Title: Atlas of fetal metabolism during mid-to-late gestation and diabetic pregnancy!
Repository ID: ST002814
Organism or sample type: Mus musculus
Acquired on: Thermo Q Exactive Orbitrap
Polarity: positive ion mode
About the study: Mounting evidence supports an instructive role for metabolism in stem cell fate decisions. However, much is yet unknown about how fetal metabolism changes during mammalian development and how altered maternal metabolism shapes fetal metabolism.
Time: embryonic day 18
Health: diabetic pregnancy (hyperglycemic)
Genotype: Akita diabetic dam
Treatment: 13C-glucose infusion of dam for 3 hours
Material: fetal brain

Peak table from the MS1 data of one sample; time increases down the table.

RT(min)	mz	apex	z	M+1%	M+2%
17.07	783.6502	9.5e3	-	-	-
17.07	178.8105	8.7e3	-	-	-
17.07	436.7242	8.2e3	-	-	-
17.07	160.9138	7.8e3	-	-	-
17.07	962.5466	7.7e3	-	-	-
17.07	260.8983	7.6e3	-	-	-
17.07	212.1158	7.0e3	-	-	-
17.07	795.6388	6.8e3	-	-	-
17.13	376.7870	1.8e5	-	-	-
17.13	238.8752	1.5e5	-	-	-
17.13	314.7867	1.5e5	-	-	-
17.13	438.7873	9.4e4	-	-	-
17.13	288.0062	9.4e4	1	9	15
17.13	476.7432	6.8e4	-	-	-
17.13	378.7849	6.1e4	-	-	-
17.13	538.7435	5.4e4	-	-	-
17.13	638.6992	5.1e4	-	-	-
17.13	176.8997	4.7e4	-	-	-
17.13	176.9383	4.4e4	-	-	-
17.13	624.7238	3.7e4	-	-	-
17.13	354.7790	3.7e4	-	-	-
17.13	94.9397	3.4e4	-	-	-
17.13	560.7253	3.3e4	-	-	-
17.13	94.9549	3.3e4	-	-	-
17.13	172.9192	3.2e4	-	-	-
17.13	414.7433	3.2e4	-	-	-
17.13	478.7413	3.2e4	-	-	-
17.13	760.6370	3.2e4	1	31	62
17.13	722.6804	3.0e4	-	-	-
17.13	176.8842	2.9e4	-	-	-
17.13	640.6978	2.8e4	1	55	54
17.13	738.6540	2.6e4	-	-	-
17.13	822.6372	2.5e4	-	-	-
17.13	676.6547	2.3e4	-	-	-
17.13	94.9332	2.1e4	-	-	-
17.13	540.7415	2.0e4	-	-	-
17.13	524.7675	1.9e4	-	-	-
17.13	89.0690	1.8e4	-	-	-
17.13	576.6990	1.7e4	-	-	-
17.13	860.5929	1.6e4	-	-	-
17.13	562.7234	1.6e4	-	-	-
17.13	416.7410	1.5e4	-	-	-
17.13	198.8983	1.4e4	-	-	-
17.13	678.6536	1.4e4	-	-	-
17.13	838.6105	1.3e4	-	-	-
17.13	740.6533	1.3e4	-	-	-
17.13	792.6362	1.3e4	-	-	-
17.13	742.6575	1.3e4	-	-	-
17.13	143.9266	1.3e4	-	-	-
17.13	356.7770	1.2e4	-	-	-
17.13	764.6368	1.2e4	-	-	-
17.13	598.6810	1.1e4	-	-	-
17.13	776.6104	1.1e4	-	-	-
17.13	81.9883	1.1e4	-	-	-
17.13	498.7251	1.1e4	-	-	-
17.13	824.6373	1.1e4	-	-	-
17.13	784.6490	1.1e4	-	-	-
17.13	602.7161	1.0e4	-	-	-
17.13	178.9369	1.0e4	-	-	-
17.13	960.5507	1.0e4	-	-	-
17.13	734.6709	1.0e4	-	-	-
17.13	682.6625	9.9e3	-	-	-
17.13	703.6702	9.0e3	-	-	-
17.13	302.8092	8.9e3	-	-	-
17.13	592.7244	8.7e3	-	-	-
17.13	698.6357	8.4e3	-	-	-
17.13	652.6927	8.3e3	-	-	-
17.13	650.6889	8.0e3	-	-	-
17.13	200.9208	8.0e3	-	-	-
17.13	351.0984	7.9e3	-	-	-
17.18	421.1725	1.6e4	-	-	-
17.18	112.9314	1.2e4	-	-	-
17.18	250.0068	9.5e3	-	-	-
17.18	691.6811	9.3e3	-	-	-
17.18	752.6474	9.1e3	-	-	-
17.18	784.6157	9.0e3	-	-	-
17.18	842.6127	8.6e3	-	-	-
17.18	664.6799	8.6e3	-	-	-
17.18	753.6479	8.0e3	-	-	-
17.18	332.1614	7.5e3	-	-	-
17.18	351.1307	6.0e3	-	-	-
17.24	212.1255	2.1e4	-	-	-
17.24	278.0977	7.9e3	-	-	-
17.24	280.2627	5.7e3	-	-	-
17.30	582.7072	1.1e4	-	-	-
17.30	250.1558	9.5e3	-	-	-
17.30	279.0925	6.5e3	-	-	-
17.30	73.0654	5.3e3	-	-	-
17.36	118.1204	8.3e3	-	-	-
17.36	630.7318	7.6e3	-	-	-
17.36	388.8030	6.7e3	-	-	-
17.36	142.0054	5.6e3	-	-	-
17.42	240.8860	1.2e4	-	-	-
17.42	612.7590	8.0e3	-	-	-
17.42	350.8472	6.7e3	-	-	-
17.42	574.8035	6.3e3	-	-	-
17.48	191.1276	4.8e3	-	-	-
17.54	147.1683	5.8e3	-	-	-
17.54	421.3209	4.5e3	-	-	-
17.59	568.7110	5.8e3	-	-	-
17.59	101.0713	5.4e3	-	-	-
17.59	198.1233	4.5e3	-	-	-
17.65	212.0138	4.5e4	-	-	-
17.65	336.8098	1.8e4	-	-	-
17.65	402.7813	7.9e3	-	-	-
17.65	118.0512	7.7e3	-	-	-
17.65	520.6933	7.4e3	-	-	-
17.65	249.9467	7.0e3	-	-	-
17.65	387.9623	6.5e3	-	-	-
17.65	838.6102	6.5e3	-	-	-
17.65	536.6687	6.4e3	-	-	-
17.65	578.6968	5.7e3	-	-	-
17.65	289.0096	4.9e3	-	-	-
17.65	100.0397	4.8e3	-	-	-
17.65	118.0908	4.0e3	-	-	-
17.71	254.8645	2.3e4	-	-	-
17.71	212.1734	2.2e4	-	-	-
17.71	372.7774	1.1e4	-	-	-
17.71	418.7550	1.1e4	-	-	-
17.71	454.7239	9.5e3	-	-	-
17.71	776.6112	6.6e3	-	-	-
17.71	376.8016	5.0e3	-	-	-
17.77	216.9089	1.4e4	-	-	-
17.77	438.7499	9.5e3	-	-	-
17.77	374.7747	5.8e3	-	-	-
17.77	456.7208	5.6e3	-	-	-
17.77	127.0754	4.2e3	-	-	-
17.77	189.1228	4.0e3	-	-	-
17.77	99.0557	3.9e3	-	-	-
17.82	212.1792	3.2e4	-	-	-
17.82	250.8429	3.1e4	-	-	-
17.82	234.8652	1.9e4	-	-	-
17.82	290.8315	1.7e4	-	-	-
17.82	332.7881	1.5e4	-	-	-
17.82	356.8031	1.4e4	-	-	-
17.82	320.8360	1.4e4	-	-	-
17.82	332.8413	1.4e4	-	-	-
17.82	212.8516	1.2e4	-	-	-
17.82	236.8629	8.5e3	-	-	-
17.82	154.9178	7.3e3	-	-	-
17.82	252.8406	6.6e3	-	-	-
17.82	292.8297	6.6e3	-	-	-
17.82	334.7873	4.9e3	-	-	-
17.88	152.9200	2.8e4	-	-	-
17.88	238.8907	1.8e4	-	-	-
17.88	316.8147	1.6e4	-	-	-
17.88	174.8958	1.2e4	-	-	-
17.88	250.8965	1.0e4	-	-	-
17.88	410.8188	8.7e3	-	-	-
17.88	235.9027	7.3e3	-	-	-
17.88	282.8802	5.7e3	-	-	-
17.88	504.7196	5.5e3	-	-	-
17.88	276.8556	5.3e3	-	-	-
17.88	440.7463	4.7e3	-	-	-
17.94	194.8767	3.1e4	-	-	-
17.94	218.8913	2.9e4	-	-	-
17.94	274.8577	1.9e4	-	-	-
17.94	316.8675	7.8e3	-	-	-
17.94	422.7752	7.2e3	-	-	-
17.94	294.8854	7.2e3	-	-	-
17.94	371.9886	4.4e3	-	-	-
18.00	234.8694	2.8e4	-	-	-
18.00	156.9453	2.3e4	-	-	-
18.00	258.8839	1.5e4	-	-	-
18.00	300.8407	1.4e4	-	-	-
18.00	211.9569	1.2e4	-	-	-
18.00	394.8453	1.2e4	-	-	-
18.00	196.8782	1.1e4	-	-	-
18.00	235.9565	1.1e4	-	-	-
18.00	220.8893	8.4e3	-	-	-
18.00	200.9350	7.9e3	-	-	-
18.00	372.8627	7.3e3	-	-	-
18.00	328.8735	7.0e3	-	-	-
18.00	244.9248	6.6e3	-	-	-
18.00	351.1307	5.1e3	-	-	-
18.00	406.8014	5.0e3	-	-	-
18.00	406.8510	4.5e3	-	-	-
18.00	412.8473	3.8e3	-	-	-
18.00	300.2009	3.7e3	-	-	-
18.05	184.9198	5.7e4	-	-	-
18.05	212.0106	3.1e4	-	-	-
18.05	142.0264	3.0e4	-	-	-
18.05	289.9334	1.8e4	-	-	-
18.05	158.9219	1.2e4	-	-	-
18.05	234.9223	1.1e4	-	-	-
18.05	222.9168	1.0e4	-	-	-
18.05	290.9174	9.4e3	-	-	-
18.05	218.0420	8.5e3	-	-	-
18.05	212.9406	8.1e3	-	-	-
18.05	454.8116	7.7e3	-	-	-
18.05	350.8473	6.0e3	-	-	-
18.05	322.9016	4.9e3	-	-	-
18.05	266.9066	4.5e3	-	-	-
18.05	117.0912	4.0e3	-	-	-
18.11	202.9177	3.0e4	-	-	-
18.11	178.9028	2.9e4	-	-	-
18.11	136.9461	2.0e4	-	-	-
18.11	219.9291	1.5e4	-	-	-
18.11	242.9100	1.3e4	-	-	-
18.11	312.8993	1.2e4	-	-	-
18.11	356.8889	1.2e4	-	-	-
18.11	180.9039	1.1e4	-	-	-
18.11	367.9105	7.8e3	-	-	-
18.11	312.8910	7.1e3	-	-	-
18.11	204.9155	6.8e3	-	-	-
18.11	228.0064	6.6e3	-	-	-
18.11	212.1163	5.8e3	-	-	-
18.11	400.8809	5.7e3	-	-	-
18.11	152.9235	5.5e3	-	-	-
18.11	171.1202	3.7e3	-	-	-
18.17	209.0686	6.7e4	1	8	6
18.17	212.1291	4.4e4	-	-	-
18.17	218.8954	3.2e4	-	-	-
18.17	212.0641	2.8e4	-	-	-
18.17	284.8666	1.2e4	-	-	-
18.17	390.8765	1.1e4	-	-	-
18.17	434.8670	1.0e4	-	-	-
18.17	438.8384	9.4e3	-	-	-
18.17	378.8727	9.1e3	-	-	-
18.17	278.9117	6.6e3	-	-	-
18.17	308.8814	6.2e3	-	-	-
18.17	174.1487	4.0e3	-	-	-
18.23	212.1770	4.6e4	-	-	-
18.23	250.8910	1.3e4	-	-	-
18.23	313.9331	5.8e3	-	-	-
18.23	171.1722	4.9e3	-	-	-
18.23	394.8737	4.9e3	-	-	-
18.23	184.1332	4.8e3	-	-	-
18.23	138.0661	3.9e3	-	-	-
18.23	172.1693	3.7e3	-	-	-
18.23	288.1951	3.7e3	-	-	-
18.29	89.0714	6.5e3	-	-	-
18.29	296.9173	5.9e3	-	-	-
18.29	190.1437	4.0e3	-	-	-
18.35	212.1360	1.2e4	-	-	-
18.35	118.0724	5.3e3	-	-	-
18.41	128.9535	8.6e4	-	-	-
18.41	168.9458	3.8e4	-	-	-
18.41	144.0428	6.5e3	-	-	-
18.41	165.0703	5.4e3	-	-	-
18.41	200.2010	4.4e3	-	-	-
18.47	212.1270	4.9e4	-	-	-
18.47	212.0580	2.5e4	-	-	-
18.53	262.9376	7.1e3	-	-	-
18.53	142.1225	4.5e3	-	-	-
18.59	212.0109	4.1e4	-	-	-
18.59	142.9479	2.2e4	-	-	-
18.59	226.9360	1.4e4	-	-	-
18.59	212.0680	7.2e3	-	-	-
18.59	134.0809	5.2e3	-	-	-
18.59	340.0406	4.0e3	-	-	-
18.59	284.2941	3.8e3	-	-	-
18.64	268.8928	1.1e4	-	-	-
18.64	286.2006	3.9e3	-	-	-
18.70	406.8865	7.5e3	-	-	-
18.70	250.9328	4.7e3	-	-	-
18.70	419.8919	4.5e3	-	-	-
18.76	422.8629	9.2e3	-	-	-
18.76	299.9558	4.8e3	-	-	-
18.76	99.0557	4.2e3	-	-	-
18.76	292.9076	4.0e3	-	-	-
18.76	196.1176	3.7e3	-	-	-
18.82	202.9214	3.9e4	-	-	-
18.82	203.9555	3.0e4	-	-	-
18.82	140.9713	2.5e4	-	-	-
18.82	212.1248	1.9e4	-	-	-
18.82	164.9299	1.2e4	-	-	-
18.82	228.9504	8.8e3	-	-	-
18.82	234.9174	7.4e3	-	-	-
18.82	240.0476	6.6e3	-	-	-
18.82	239.9319	4.2e3	-	-	-
18.82	185.1536	4.2e3	-	-	-
18.82	201.9727	4.0e3	-	-	-
18.82	112.0759	3.8e3	-	-	-
18.88	143.0395	1.4e5	-	-	-
18.88	212.0633	3.0e4	1	12	-
18.88	212.0523	1.4e4	-	-	-
18.88	362.8969	8.3e3	-	-	-
18.88	308.0903	7.7e3	-	-	-
18.88	179.0102	5.4e3	-	-	-
18.88	151.0864	4.3e3	-	-	-
18.88	215.0760	4.2e3	-	-	-
18.88	103.0869	4.1e3	-	-	-
18.88	458.8846	4.1e3	-	-	-
18.88	240.1703	3.9e3	-	-	-
18.88	118.0820	3.8e3	-	-	-
18.88	154.0860	3.6e3	-	-	-
18.94	212.1298	4.5e4	-	-	-
18.94	218.9483	1.8e4	-	-	-
18.94	118.1003	7.0e3	-	-	-
18.94	384.9044	6.3e3	-	-	-
18.94	106.9718	6.0e3	-	-	-
18.94	187.9447	5.2e3	-	-	-
18.94	203.0525	4.3e3	-	-	-
18.94	159.9955	3.9e3	-	-	-
18.94	169.0856	3.8e3	-	-	-
19.00	212.0606	4.7e4	-	-	-
19.00	340.9149	1.6e4	-	-	-
19.00	184.9611	7.2e3	-	-	-
19.00	118.0728	6.3e3	-	-	-
19.00	121.9731	4.5e3	-	-	-
19.00	405.1987	4.4e3	-	-	-
19.06	258.9280	4.2e3	-	-	-
19.06	171.0533	3.8e3	-	-	-
19.06	113.0711	3.7e3	-	-	-
19.06	138.0549	3.6e3	-	-	-
19.12	212.1266	4.7e4	-	-	-
19.12	206.9434	6.6e3	-	-	-
19.12	195.9739	5.6e3	-	-	-
19.12	220.9249	5.3e3	-	-	-
19.12	104.0991	4.2e3	-	-	-
19.18	171.1721	5.1e3	-	-	-
19.18	313.9540	4.7e3	-	-	-
19.18	201.1233	4.4e3	-	-	-
19.24	165.0673	1.3e4	-	-	-
19.24	224.1280	6.4e3	-	-	-
19.24	171.0883	5.7e3	-	-	-
19.30	212.1765	5.1e4	-	-	-
19.30	296.9254	2.3e4	-	-	-
19.30	285.1994	4.3e3	-	-	-
19.36	297.9594	3.1e4	-	-	-
19.36	538.8383	6.2e3	-	-	-
19.36	196.1175	4.2e3	-	-	-
19.42	212.0111	4.7e4	-	-	-
19.42	256.9830	8.2e3	-	-	-
19.42	177.9934	7.0e3	-	-	-
19.42	437.8973	6.5e3	-	-	-
19.42	235.9773	5.3e3	-	-	-
19.42	200.9506	3.7e3	-	-	-
19.48	437.9239	7.2e3	-	-	-
19.48	223.0501	4.1e3	-	-	-
19.48	308.9989	3.8e3	-	-	-
19.53	300.9224	1.3e4	-	-	-
19.53	223.9797	5.9e3	-	-	-
19.53	180.9639	4.4e3	-	-	-
19.53	536.8621	3.9e3	-	-	-
19.60	198.0007	3.7e4	-	-	-
19.60	274.9588	7.7e3	-	-	-
19.60	321.9120	6.2e3	-	-	-
19.60	316.9904	3.7e3	-	-	-
19.66	274.9434	1.8e4	-	-	-
19.66	161.0499	4.2e3	-	-	-
19.71	212.0127	6.0e4	1	7	-
19.71	118.0525	7.3e3	-	-	-
19.71	171.0534	5.0e3	-	-	-
19.71	104.0428	4.7e3	-	-	-
19.71	278.9274	4.6e3	-	-	-
19.71	180.1016	4.1e3	-	-	-
19.71	116.1072	3.7e3	-	-	-
19.77	219.9825	3.7e4	-	-	-
19.77	212.0738	8.0e3	-	-	-
19.77	90.1111	6.9e3	-	-	-
19.77	188.0917	4.0e3	-	-	-
19.83	180.0442	2.8e4	-	-	-
19.83	212.1114	8.4e3	-	-	-
19.83	370.2328	4.0e3	-	-	-
19.83	178.9560	3.9e3	-	-	-
19.83	189.1230	3.7e3	-	-	-
19.95	212.0740	9.6e3	-	-	-
19.95	184.1332	3.9e3	-	-	-
19.95	352.9197	3.9e3	-	-	-
19.95	143.0701	3.8e3	-	-	-
20.00	72.0814	3.0e4	-	-	-
20.07	215.9732	1.6e4	-	-	-
20.07	235.1170	5.9e3	-	-	-
20.07	212.9854	4.5e3	-	-	-
20.12	450.0095	5.5e3	-	-	-
20.18	212.1387	9.7e3	-	-	-
20.18	143.0108	4.1e3	-	-	-
20.24	212.1753	4.8e4	-	-	-
20.24	102.0133	7.6e3	-	-	-
20.24	284.2941	3.9e3	-	-	-
20.30	212.1151	1.0e4	-	-	-
20.30	203.0062	7.7e3	-	-	-
20.30	275.9560	4.5e3	-	-	-
20.36	120.0237	1.6e4	-	-	-
20.36	178.9685	1.5e4	-	-	-
20.36	162.0704	1.1e4	-	-	-
20.36	118.1005	5.0e3	-	-	-
20.36	277.9692	4.9e3	-	-	-
20.36	117.0911	3.6e3	-	-	-
20.42	212.1302	4.4e4	1	8	-
20.42	201.9727	4.0e3	-	-	-
20.42	200.9506	3.9e3	-	-	-
20.42	214.9388	3.6e3	-	-	-
20.48	145.0187	2.0e4	-	-	-
20.48	148.0966	6.8e3	-	-	-
20.48	171.0889	4.8e3	-	-	-
20.48	200.2009	4.1e3	-	-	-
20.54	240.1702	4.5e3	-	-	-
20.65	217.9496	7.0e3	-	-	-
20.65	212.0696	6.2e3	-	-	-
20.71	89.1078	1.3e5	-	-	-
20.71	119.0397	1.3e5	-	-	-
20.71	197.0167	9.5e4	-	-	-
20.71	273.9594	6.3e4	-	-	-
20.71	251.9776	2.5e4	-	-	-
20.71	163.0292	2.0e4	-	-	-
20.71	199.9798	1.3e4	-	-	-
20.71	216.0476	1.2e4	-	-	-
